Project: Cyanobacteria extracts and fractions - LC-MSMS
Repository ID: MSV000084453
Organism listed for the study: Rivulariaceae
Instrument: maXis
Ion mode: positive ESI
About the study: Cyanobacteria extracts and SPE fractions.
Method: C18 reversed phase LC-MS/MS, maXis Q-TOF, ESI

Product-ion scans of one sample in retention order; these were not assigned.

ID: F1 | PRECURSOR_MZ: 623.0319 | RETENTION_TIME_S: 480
M/Z int
289.9307 58
331.9442 103
351.9499 62
393.9640 158
413.9699 112
415.9663 82
455.9827 148
457.9789 52
475.9887 176
477.9847 318
540.0037 811
541.0077 87
558.0149 237
623.0315 999
//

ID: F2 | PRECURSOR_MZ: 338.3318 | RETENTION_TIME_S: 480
M/Z int
83.0518 999
95.0527 486
97.0322 381
97.0695 835
100.0438 697
107.0556 365
109.0714 422
111.0502 623
114.0626 463
121.0727 801
125.0682 386
135.0897 787
139.0855 483
149.1067 640
163.1250 384
303.2953 571
321.3042 665
338.3303 594
//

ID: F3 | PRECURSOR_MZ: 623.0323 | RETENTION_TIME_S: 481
M/Z int
289.9308 43
331.9451 62
351.9515 52
373.9573 38
393.9630 147
413.9696 105
415.9668 95
455.9840 106
457.9802 46
475.9886 157
477.9854 270
540.0040 777
541.0027 84
558.0164 238
623.0319 999
//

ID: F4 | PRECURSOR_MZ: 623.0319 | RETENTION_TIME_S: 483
M/Z int
289.9297 55
331.9431 78
351.9511 61
393.9634 166
395.9606 42
413.9688 109
415.9667 99
455.9805 143
457.9774 45
475.9891 158
477.9840 301
540.0035 773
541.0056 86
558.0152 275
623.0316 999
//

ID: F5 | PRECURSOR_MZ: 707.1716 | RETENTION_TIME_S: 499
M/Z int
90.9430 13
158.9429 13
184.8674 61
200.9328 21
226.9337 16
266.9875 12
283.0353 15
284.7987 13
300.0466 13
301.0453 12
302.8151 13
336.9242 12
346.7828 12
352.8004 14
356.0637 20
357.0575 21
361.0251 16
707.1710 999
//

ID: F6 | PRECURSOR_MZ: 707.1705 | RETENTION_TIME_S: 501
M/Z int
184.8681 6
200.9326 6
223.0455 9
225.0437 5
284.9922 5
285.9972 7
286.9879 5
299.0511 10
301.0456 8
355.0610 22
356.0575 12
357.0578 20
359.0174 7
361.0225 11
373.0930 6
431.0774 6
707.1713 999
//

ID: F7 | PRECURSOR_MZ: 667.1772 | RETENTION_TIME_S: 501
M/Z int
73.0102 114
149.0193 256
167.0323 196
221.0669 148
225.0248 267
239.0775 235
284.9977 190
299.0499 202
341.0073 317
342.0079 144
355.0608 330
356.0612 126
359.0193 999
360.0211 354
361.0163 218
429.0813 245
430.0812 122
622.0291 132
//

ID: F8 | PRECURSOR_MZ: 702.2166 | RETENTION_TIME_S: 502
M/Z int
167.0324 104
223.0458 427
224.0463 100
225.0262 176
266.9828 118
281.0369 161
284.9973 263
297.0671 93
299.0486 405
300.0488 99
341.0076 152
355.0602 999
356.0623 323
357.0590 209
359.0191 433
360.0213 122
371.0923 190
429.0837 264
//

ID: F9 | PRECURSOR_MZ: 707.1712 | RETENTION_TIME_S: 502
M/Z int
184.8694 9
223.0456 14
225.0325 8
284.8022 7
284.9997 8
299.0527 7
300.0479 8
301.0475 8
343.0042 5
355.0579 14
356.0616 11
357.0575 35
358.0575 5
359.0208 8
360.0176 7
361.0198 11
432.0789 6
707.1703 999
//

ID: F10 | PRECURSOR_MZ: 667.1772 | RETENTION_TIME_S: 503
M/Z int
73.0105 126
147.0401 169
149.0201 153
184.8671 216
221.0649 114
225.0254 145
239.0786 219
284.8019 265
284.9972 216
299.0502 178
341.0095 200
342.0087 137
355.0576 260
359.0194 999
360.0221 257
361.0160 152
429.0840 237
622.0305 506
//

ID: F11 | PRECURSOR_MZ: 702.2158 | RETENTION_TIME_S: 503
M/Z int
184.8669 260
223.0425 384
225.0241 471
226.9345 284
284.7974 335
284.9955 372
299.0523 456
300.0495 177
341.0105 221
346.7749 321
355.0622 999
356.0620 501
357.0542 229
359.0143 459
360.0200 177
371.0952 398
429.0826 293
430.0791 217
//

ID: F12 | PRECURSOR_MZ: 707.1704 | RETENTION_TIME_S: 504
M/Z int
162.8826 22
184.8669 74
200.9311 26
284.8021 89
285.8030 34
299.0554 17
299.0746 23
301.0405 21
310.8236 16
336.9157 21
346.7752 64
352.7888 24
355.0546 37
357.0591 37
430.0842 19
447.7056 23
707.1701 999
//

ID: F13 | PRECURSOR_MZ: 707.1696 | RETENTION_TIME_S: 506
M/Z int
158.9366 27
184.8680 201
200.9323 87
226.9382 33
284.7679 24
284.8005 87
336.9221 27
346.7759 51
446.7104 28
707.1719 999
//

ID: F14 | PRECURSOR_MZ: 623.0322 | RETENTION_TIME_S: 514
M/Z int
269.9218 40
289.9301 66
331.9426 107
333.9379 40
351.9512 67
373.9561 41
393.9633 196
395.9594 45
413.9701 151
415.9660 131
455.9832 176
457.9788 60
475.9890 230
477.9852 376
540.0038 866
541.0063 105
558.0151 320
623.0311 999
//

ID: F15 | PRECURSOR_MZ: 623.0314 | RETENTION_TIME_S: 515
M/Z int
289.9312 45
329.9473 40
331.9438 115
351.9509 77
353.9480 50
393.9628 181
395.9601 39
413.9696 134
415.9658 103
455.9817 167
457.9780 62
475.9897 187
477.9849 304
478.9823 44
540.0039 854
541.0061 98
558.0146 264
623.0306 999
//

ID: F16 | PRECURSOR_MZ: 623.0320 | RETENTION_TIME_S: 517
M/Z int
269.9235 43
289.9301 53
290.9162 39
331.9438 98
351.9485 66
393.9626 187
413.9719 113
415.9658 109
455.9814 182
457.9784 54
475.9900 177
477.9868 334
478.9855 37
540.0046 875
541.0067 92
558.0146 270
559.0206 38
623.0325 999
//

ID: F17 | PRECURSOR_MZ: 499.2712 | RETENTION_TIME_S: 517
M/Z int
64.9391 19
107.9366 34
158.9419 28
162.8833 35
184.8673 137
242.8346 16
252.8608 37
284.8033 40
286.8008 23
497.2881 25
497.3742 19
499.2722 999
//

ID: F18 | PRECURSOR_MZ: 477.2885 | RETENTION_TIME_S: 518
M/Z int
65.0005 37
80.9121 38
90.9430 66
147.0910 133
153.0438 37
162.8940 34
176.9898 89
184.8685 203
253.0270 999
254.0312 187
271.0372 141
285.7968 34
309.0927 684
310.0966 166
327.1084 37
365.1586 333
366.1631 89
//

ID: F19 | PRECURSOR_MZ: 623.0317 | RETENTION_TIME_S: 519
M/Z int
289.9307 48
331.9438 117
333.9387 40
351.9505 76
353.9471 51
393.9642 177
413.9705 127
415.9670 119
455.9810 164
457.9777 57
475.9897 186
477.9855 304
540.0041 800
541.0056 94
558.0156 285
623.0323 999
//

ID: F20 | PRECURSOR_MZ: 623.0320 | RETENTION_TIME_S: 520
M/Z int
269.9225 51
289.9292 64
331.9435 68
333.9432 39
351.9504 75
373.9562 49
393.9634 163
395.9585 49
413.9705 131
415.9657 124
455.9816 173
457.9775 49
475.9890 199
477.9849 313
540.0042 867
541.0048 115
558.0145 261
623.0323 999
//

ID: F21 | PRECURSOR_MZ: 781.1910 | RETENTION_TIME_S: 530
M/Z int
223.0468 19
284.8055 11
286.9944 9
299.0476 15
300.0499 10
301.0458 21
355.0608 40
356.0608 38
357.0568 42
358.0599 16
359.0191 19
360.0184 7
361.0176 10
371.0966 8
372.0961 10
373.0925 10
430.0855 8
781.1907 999
//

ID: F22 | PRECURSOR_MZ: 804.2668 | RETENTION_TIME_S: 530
M/Z int
226.9365 186
239.0754 115
284.7994 190
285.0234 125
299.0526 139
355.0600 240
356.0571 126
359.0488 648
360.0500 291
361.0407 139
371.0896 170
467.1002 746
468.1002 333
469.0929 163
541.1190 999
542.1218 619
543.1177 334
544.1163 132
//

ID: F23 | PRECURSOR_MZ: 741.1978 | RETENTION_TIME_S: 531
M/Z int
147.0399 113
149.0201 267
167.0324 294
221.0666 103
225.0266 182
239.0789 233
281.0372 333
299.0493 999
300.0511 278
301.0464 134
341.0075 119
344.9675 164
355.0611 200
359.0195 483
360.0205 138
361.0188 105
415.0297 319
429.0830 119
//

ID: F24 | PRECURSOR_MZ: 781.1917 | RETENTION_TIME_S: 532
M/Z int
223.0455 19
281.0378 13
284.9965 15
299.0501 30
300.0499 16
301.0461 17
355.0602 42
356.0617 38
357.0587 50
358.0591 9
359.0184 17
360.0183 15
361.0189 23
371.0945 14
372.0915 13
373.0925 15
431.0792 12
781.1911 999
//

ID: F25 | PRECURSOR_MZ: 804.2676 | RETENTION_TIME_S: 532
M/Z int
223.0453 83
284.7988 86
285.0242 163
299.0515 73
352.7914 54
355.0600 110
356.0609 75
359.0468 565
360.0511 120
361.0442 91
467.0983 500
468.0952 295
469.0971 151
470.0972 64
541.1179 999
542.1189 465
543.1207 202
544.1180 80
//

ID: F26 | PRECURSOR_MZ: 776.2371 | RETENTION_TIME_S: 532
M/Z int
167.0334 79
223.0458 258
225.0232 78
266.9861 91
281.0363 138
284.9969 262
299.0499 413
300.0486 84
341.0074 127
355.0600 999
356.0606 328
357.0595 132
359.0182 334
360.0200 77
371.0925 208
372.0948 88
429.0827 161
430.0841 81
//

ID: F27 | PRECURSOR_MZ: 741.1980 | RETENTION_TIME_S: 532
M/Z int
147.0430 95
149.0205 298
167.0328 229
225.0244 235
239.0772 279
281.0380 328
284.9967 127
299.0497 999
300.0488 213
301.0498 121
341.0081 149
344.9646 202
355.0584 226
359.0190 410
360.0181 166
361.0164 127
415.0294 333
429.0815 130
//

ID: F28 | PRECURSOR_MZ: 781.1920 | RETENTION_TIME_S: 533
M/Z int
107.9368 33
158.9408 30
184.8663 69
226.9371 22
281.0380 22
284.7982 73
285.0063 20
286.0006 19
299.0500 22
342.7630 31
352.7875 30
353.7983 21
355.0579 34
356.0574 44
357.0604 52
360.0215 26
442.7839 19
781.1924 999
//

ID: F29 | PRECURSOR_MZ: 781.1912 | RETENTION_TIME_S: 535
M/Z int
80.9144 49
107.9373 54
184.8661 64
190.8801 49
216.9046 135
226.9393 67
282.8062 48
284.8003 93
285.7978 80
302.8173 46
342.7621 130
352.7947 105
357.0626 75
506.6714 44
546.6331 52
779.4772 72
779.6189 47
781.1893 999
//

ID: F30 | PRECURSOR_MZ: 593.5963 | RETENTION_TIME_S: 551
M/Z int
82.9111 14
90.9435 130
132.9591 21
158.9438 18
167.0373 14
200.9328 17
218.9004 27
252.8623 17
261.0598 14
284.8059 45
309.3159 192
310.2990 999
311.3019 270
312.3077 31
327.3270 244
328.3291 76
338.3300 24
593.6031 42
//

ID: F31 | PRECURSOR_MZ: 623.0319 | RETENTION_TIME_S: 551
M/Z int
269.9212 52
289.9311 60
329.9474 43
331.9447 92
351.9497 70
373.9572 41
393.9632 200
413.9704 120
415.9662 140
455.9810 158
457.9807 40
475.9886 190
477.9857 364
478.9851 42
540.0038 941
541.0080 109
558.0160 293
623.0317 999
//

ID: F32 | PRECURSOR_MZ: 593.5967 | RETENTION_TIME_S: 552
M/Z int
90.9434 67
158.9411 25
184.8684 43
190.8784 26
190.9490 17
252.8629 17
282.2668 25
284.8021 38
285.8020 17
299.2939 18
309.3126 231
310.2985 999
311.3024 219
312.3054 31
327.3268 314
328.3303 75
355.1809 26
593.5995 80
//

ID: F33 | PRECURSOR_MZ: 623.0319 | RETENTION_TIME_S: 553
M/Z int
289.9325 51
331.9428 92
351.9508 48
393.9630 176
413.9706 111
415.9648 81
455.9823 137
457.9816 63
475.9890 155
477.9847 288
478.9859 40
540.0040 743
541.0086 81
558.0134 233
623.0322 999
//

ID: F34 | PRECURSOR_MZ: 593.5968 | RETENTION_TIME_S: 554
M/Z int
90.9433 44
107.9386 12
177.0661 13
184.8678 15
218.9049 18
282.2684 31
286.7986 13
297.1248 12
309.3138 163
310.2991 999
311.3032 203
312.3076 30
322.9017 12
327.3263 214
328.3284 90
338.3341 21
339.3336 12
593.5997 57
//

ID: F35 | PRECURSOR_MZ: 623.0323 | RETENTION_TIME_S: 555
M/Z int
287.9343 52
289.9296 50
329.9486 55
331.9420 97
351.9484 74
393.9631 202
395.9555 40
413.9708 101
415.9663 136
455.9828 158
457.9802 60
475.9910 140
477.9843 330
478.9891 40
540.0033 877
541.0072 111
558.0134 243
623.0323 999
//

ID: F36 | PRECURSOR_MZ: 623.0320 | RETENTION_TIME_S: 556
M/Z int
289.9298 55
331.9435 89
349.9549 35
351.9506 65
373.9601 35
393.9628 168
395.9616 41
413.9689 112
415.9673 112
455.9838 137
457.9772 47
475.9881 144
477.9837 303
540.0049 788
541.0072 68
558.0139 238
623.0323 999
//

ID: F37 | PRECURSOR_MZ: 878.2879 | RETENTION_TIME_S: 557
M/Z int
136.9744 68
226.9351 75
299.0499 62
355.0500 71
359.0466 233
360.0479 104
429.0781 84
433.0720 304
434.0698 74
435.0622 127
467.0978 381
468.1004 94
469.1027 58
541.1186 999
542.1188 332
543.1154 273
544.1119 68
616.1422 65
//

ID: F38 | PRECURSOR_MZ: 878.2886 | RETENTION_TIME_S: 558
M/Z int
216.9060 57
299.0499 50
355.0646 130
359.0496 249
360.0480 101
433.0697 306
434.0673 92
435.0700 90
445.1137 72
467.0992 310
468.1041 107
469.0987 66
541.1177 999
542.1180 524
543.1148 228
544.1181 127
615.1380 138
617.1376 50
//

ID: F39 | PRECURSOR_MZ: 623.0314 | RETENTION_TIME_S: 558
M/Z int
289.9297 76
331.9437 59
351.9516 68
353.9496 41
393.9641 154
413.9696 77
415.9655 99
455.9805 94
457.9759 36
475.9894 164
477.9854 256
478.9864 40
540.0051 674
541.0062 102
558.0137 235
623.0319 999
//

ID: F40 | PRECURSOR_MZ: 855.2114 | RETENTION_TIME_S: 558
M/Z int
223.0460 34
284.9956 29
299.0505 59
301.0470 24
355.0598 159
356.0619 98
357.0591 141
358.0599 34
359.0181 48
360.0193 27
361.0178 28
371.0923 50
372.0944 47
373.0896 43
429.0819 25
430.0844 36
431.0827 37
855.2113 999
//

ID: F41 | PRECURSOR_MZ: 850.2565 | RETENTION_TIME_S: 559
M/Z int
223.0455 230
225.0244 79
281.0379 99
284.9955 133
297.0708 83
299.0489 358
300.0518 93
341.0086 106
355.0605 999
356.0626 334
357.0596 208
359.0189 323
360.0196 96
371.0918 400
372.0936 136
429.0826 233
430.0844 109
445.1142 128
//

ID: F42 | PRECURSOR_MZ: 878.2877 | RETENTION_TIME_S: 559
M/Z int
158.9409 47
355.0597 110
359.0481 361
360.0467 135
371.0945 50
433.0696 312
434.0693 89
435.0705 53
467.0990 502
468.0980 167
469.0955 57
541.1178 999
542.1201 515
543.1194 289
544.1204 127
545.1218 57
615.1379 89
617.1407 72
//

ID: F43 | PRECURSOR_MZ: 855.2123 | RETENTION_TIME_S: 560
M/Z int
223.0445 55
284.9969 34
286.9948 25
299.0510 56
300.0502 33
301.0473 41
355.0602 160
356.0602 107
357.0593 118
358.0602 38
359.0197 34
360.0206 32
361.0169 34
371.0911 35
372.0945 23
373.0870 42
431.0820 29
855.2111 999
//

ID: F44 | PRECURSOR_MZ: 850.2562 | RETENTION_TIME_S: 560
M/Z int
223.0452 256
281.0378 148
284.9965 252
297.0717 94
299.0501 446
300.0507 168
341.0080 144
355.0619 999
356.0626 351
357.0596 224
359.0201 348
360.0189 118
371.0916 363
372.0949 116
429.0824 268
430.0834 123
431.0815 98
445.1120 102
//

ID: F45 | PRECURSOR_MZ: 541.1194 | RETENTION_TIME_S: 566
M/Z int
90.9431 16
147.0376 12
149.0212 19
151.0210 18
167.0326 14
184.8682 16
200.9319 12
282.0413 13
283.0365 31
283.2662 14
284.0315 16
299.0498 31
300.0501 23
301.0455 32
302.0461 13
361.0130 16
417.0270 19
541.1190 999
//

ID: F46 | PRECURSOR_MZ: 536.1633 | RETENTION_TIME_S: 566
M/Z int
147.0404 109
149.0199 277
167.0315 239
223.0451 68
225.0231 67
239.0783 98
281.0379 363
282.0374 113
282.2646 78
299.0487 999
300.0488 279
301.0477 140
326.9532 72
344.9666 210
345.9652 89
359.0188 95
415.0302 237
416.0317 75
//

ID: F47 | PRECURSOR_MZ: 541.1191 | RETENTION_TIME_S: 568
M/Z int
90.9440 16
147.0401 24
149.0214 41
167.0329 21
168.0331 19
169.0313 16
281.0356 22
282.0404 19
282.2678 13
283.0355 39
299.0479 51
300.0517 45
301.0490 61
302.0526 14
328.9528 16
346.9628 24
347.9665 13
541.1185 999
//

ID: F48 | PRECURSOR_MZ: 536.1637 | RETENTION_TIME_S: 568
M/Z int
73.0104 79
147.0405 109
149.0206 355
167.0318 290
184.8693 82
223.0467 94
225.0269 90
239.0798 116
281.0383 324
282.0374 111
282.2669 275
299.0492 999
300.0519 200
301.0507 118
344.9647 171
346.9644 83
359.0201 90
415.0298 120
//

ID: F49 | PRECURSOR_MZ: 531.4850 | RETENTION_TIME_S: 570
M/Z int
80.9121 27
90.9438 101
107.9364 29
123.0139 19
134.9763 24
156.9635 24
158.9394 370
160.9938 17
175.0132 21
214.8785 21
226.9333 170
227.9350 20
339.1430 17
531.4844 999
//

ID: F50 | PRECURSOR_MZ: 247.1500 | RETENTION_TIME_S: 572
M/Z int
83.0267 63
124.0582 999
125.0621 131
135.9417 55
148.0612 176
165.0911 122
//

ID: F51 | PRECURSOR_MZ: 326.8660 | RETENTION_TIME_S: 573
M/Z int
90.9443 999
132.9619 86
158.9398 177
215.8734 86
220.8495 100
228.8770 54
230.8639 61
261.8776 53
262.8776 53
282.3013 80
324.3198 56
325.1776 56
//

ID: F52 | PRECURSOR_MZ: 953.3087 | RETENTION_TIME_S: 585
M/Z int
226.9326 155
355.0608 116
359.0474 83
429.0789 89
430.0845 82
433.0652 359
434.0737 149
435.0677 110
467.0919 280
468.0966 123
507.0933 153
541.1183 999
542.1208 473
543.1169 236
544.1199 155
615.1385 192
616.1461 138
617.1285 98
//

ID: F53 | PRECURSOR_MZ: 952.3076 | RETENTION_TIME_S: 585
M/Z int
226.9315 69
355.0591 92
356.0605 60
433.0711 403
434.0693 104
435.0670 69
467.0979 200
468.0986 157
469.1023 47
507.0887 118
541.1191 999
542.1183 539
543.1179 317
544.1166 124
615.1379 213
616.1368 131
617.1329 103
618.1349 47
//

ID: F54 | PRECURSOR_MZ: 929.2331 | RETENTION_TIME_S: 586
M/Z int
223.0451 84
284.9980 85
299.0499 169
301.0468 82
355.0594 438
356.0607 278
357.0592 172
358.0606 102
359.0168 159
360.0208 126
361.0209 70
371.0925 166
372.0925 91
373.0904 100
429.0832 107
430.0848 127
431.0819 103
929.2299 999
//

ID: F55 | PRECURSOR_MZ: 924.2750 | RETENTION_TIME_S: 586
M/Z int
223.0448 151
281.0374 83
284.9948 142
299.0493 297
300.0491 91
355.0607 999
356.0610 301
357.0581 176
359.0196 354
360.0211 132
361.0154 87
371.0926 383
372.0926 147
373.0851 116
429.0834 320
430.0816 174
431.0803 101
445.1156 167
//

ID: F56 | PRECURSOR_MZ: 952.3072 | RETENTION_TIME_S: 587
M/Z int
226.9336 466
355.0612 160
359.0412 134
371.0907 120
433.0718 483
434.0707 211
435.0706 139
467.0990 336
468.0963 227
469.0955 143
507.0899 135
541.1191 999
542.1234 574
543.1144 345
544.1160 149
615.1376 290
616.1408 173
617.1420 160
//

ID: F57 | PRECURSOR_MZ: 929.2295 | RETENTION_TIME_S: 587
M/Z int
158.9415 61
216.9056 119
218.8970 43
226.9346 180
286.9935 48
299.0498 101
354.8872 49
355.0575 265
356.0643 168
357.0590 157
359.0225 105
360.0222 74
371.0923 133
372.0957 104
373.0869 54
429.0859 90
431.0803 53
929.2312 999
//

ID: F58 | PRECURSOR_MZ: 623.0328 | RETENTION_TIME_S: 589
M/Z int
90.9438 65
158.9393 59
216.9044 93
226.9328 98
329.9456 60
331.9417 145
351.9500 58
393.9636 215
413.9718 137
415.9663 151
455.9823 192
457.9775 58
475.9937 259
477.9848 269
540.0038 999
541.0044 78
558.0160 248
623.0348 993
//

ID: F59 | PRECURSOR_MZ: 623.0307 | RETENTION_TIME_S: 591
M/Z int
90.9432 67
158.9388 63
216.9035 48
226.9331 163
287.9336 63
331.9439 116
351.9524 58
393.9641 152
395.9582 56
413.9729 83
415.9686 101
455.9833 149
475.9904 123
477.9840 221
540.0032 731
541.0048 79
558.0117 191
623.0322 999
//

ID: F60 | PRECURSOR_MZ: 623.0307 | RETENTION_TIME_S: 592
M/Z int
158.9392 130
216.9034 99
226.9333 161
290.9141 65
291.9248 85
331.9433 65
351.9489 98
393.9627 182
413.9696 84
415.9638 190
455.9796 158
457.9796 59
475.9886 168
477.9879 213
540.0034 900
541.0077 140
558.0193 325
623.0317 999
//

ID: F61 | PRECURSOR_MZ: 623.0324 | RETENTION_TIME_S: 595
M/Z int
90.9429 84
158.9395 67
216.9023 98
226.9333 164
289.9276 49
329.9518 47
331.9426 123
393.9638 138
413.9748 86
415.9683 102
455.9811 134
457.9756 66
475.9866 166
477.9844 298
540.0037 881
540.9982 100
558.0134 238
623.0322 999
//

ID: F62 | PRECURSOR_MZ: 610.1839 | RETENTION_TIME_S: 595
M/Z int
73.0111 115
149.0202 212
167.0317 152
200.9326 158
221.0664 225
239.0789 479
266.9840 126
281.0395 175
284.9960 438
285.9969 89
299.0494 352
300.0502 110
355.0605 999
356.0617 380
357.0585 222
400.9790 141
415.0284 102
418.9880 172
//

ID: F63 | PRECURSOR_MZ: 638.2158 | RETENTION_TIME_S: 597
M/Z int
64.9422 53
90.9433 122
158.9398 349
175.0143 64
184.8688 113
200.9332 542
200.9959 55
216.9027 66
226.9338 999
283.2514 67
296.9753 82
298.9554 57
300.9928 97
310.2954 53
312.2896 56
357.1968 56
362.9096 62
437.1914 89
//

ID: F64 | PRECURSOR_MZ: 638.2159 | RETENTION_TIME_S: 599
M/Z int
64.9400 103
90.9436 247
129.9579 56
132.9612 72
140.9454 62
158.9401 346
162.9797 60
170.9417 60
191.0084 88
200.9331 504
226.9337 999
227.9341 75
266.9678 64
283.2499 85
300.9900 72
310.3786 59
327.3315 75
437.1960 60
//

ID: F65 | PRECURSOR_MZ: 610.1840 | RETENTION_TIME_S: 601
M/Z int
149.0192 221
158.9400 334
167.0358 159
200.9325 769
221.0659 147
226.9329 162
239.0769 540
266.9883 169
281.0371 91
282.2667 90
284.9984 378
285.9981 87
299.0478 396
300.0466 83
336.9176 98
355.0597 999
356.0627 335
418.9918 181
//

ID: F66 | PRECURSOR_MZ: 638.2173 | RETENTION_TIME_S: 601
M/Z int
90.9435 149
132.9595 78
158.9398 559
160.9947 66
195.0757 47
200.9328 471
203.0398 52
226.9331 999
227.9356 55
294.9268 45
297.0658 45
297.9641 45
299.1150 51
309.3170 56
310.2953 50
327.3316 75
336.9163 57
438.1913 45
//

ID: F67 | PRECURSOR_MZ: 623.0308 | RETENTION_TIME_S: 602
M/Z int
158.9397 67
216.9040 90
226.9342 157
289.9287 55
331.9464 99
373.9542 49
393.9659 103
413.9703 94
415.9619 85
455.9848 128
475.9890 176
477.9856 254
540.0037 732
541.0120 91
558.0169 260
621.4183 49
621.4974 49
623.0310 999
//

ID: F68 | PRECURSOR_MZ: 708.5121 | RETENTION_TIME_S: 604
M/Z int
158.9405 43
200.9326 185
226.9329 104
336.9151 40
439.1988 135
495.2622 824
496.2647 245
497.2703 41
551.3263 821
552.3287 339
553.3323 78
607.3914 999
608.3938 444
609.4001 111
610.4075 33
663.4551 859
664.4581 420
665.4602 93
//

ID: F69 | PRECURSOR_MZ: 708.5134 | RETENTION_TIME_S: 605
M/Z int
158.9405 27
200.9321 86
226.9342 59
383.1358 30
439.1965 148
440.2021 56
495.2623 910
496.2655 277
497.2665 53
551.3258 999
552.3305 381
553.3343 35
607.3912 859
608.3922 372
609.4000 66
663.4548 622
664.4586 317
665.4579 59
//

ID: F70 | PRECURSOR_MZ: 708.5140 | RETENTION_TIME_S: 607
M/Z int
200.9321 36
226.9366 15
383.1327 21
439.1962 149
440.2020 42
495.2636 805
496.2658 273
497.2683 42
551.3264 999
552.3304 398
553.3333 61
607.3906 914
608.3942 438
609.4004 75
663.4540 726
664.4576 360
665.4608 80
708.5126 17
//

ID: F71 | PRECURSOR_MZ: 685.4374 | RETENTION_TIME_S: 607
M/Z int
226.9337 8
685.4373 999
//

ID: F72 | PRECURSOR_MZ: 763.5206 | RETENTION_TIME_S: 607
M/Z int
90.9437 60
101.0393 999
102.0434 48
102.0964 54
132.9594 34
146.9798 50
158.9397 137
216.9044 32
226.9328 427
227.9388 24
298.9668 24
320.9417 26
325.0087 24
352.8903 46
358.9465 28
362.9189 49
559.5167 26
560.5228 27
//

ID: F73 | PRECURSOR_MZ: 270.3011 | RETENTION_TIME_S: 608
M/Z int
83.0519 43
132.9592 29
133.9561 50
184.1833 62
185.1870 33
186.2002 239
204.0397 31
226.2368 117
227.2375 31
270.3008 999
//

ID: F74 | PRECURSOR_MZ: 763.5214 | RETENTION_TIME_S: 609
M/Z int
90.9430 59
101.0394 999
102.0422 35
102.0990 38
158.9400 160
175.0095 36
200.9340 121
216.9041 129
218.9059 41
226.9339 572
256.9509 44
352.8935 41
420.8821 67
//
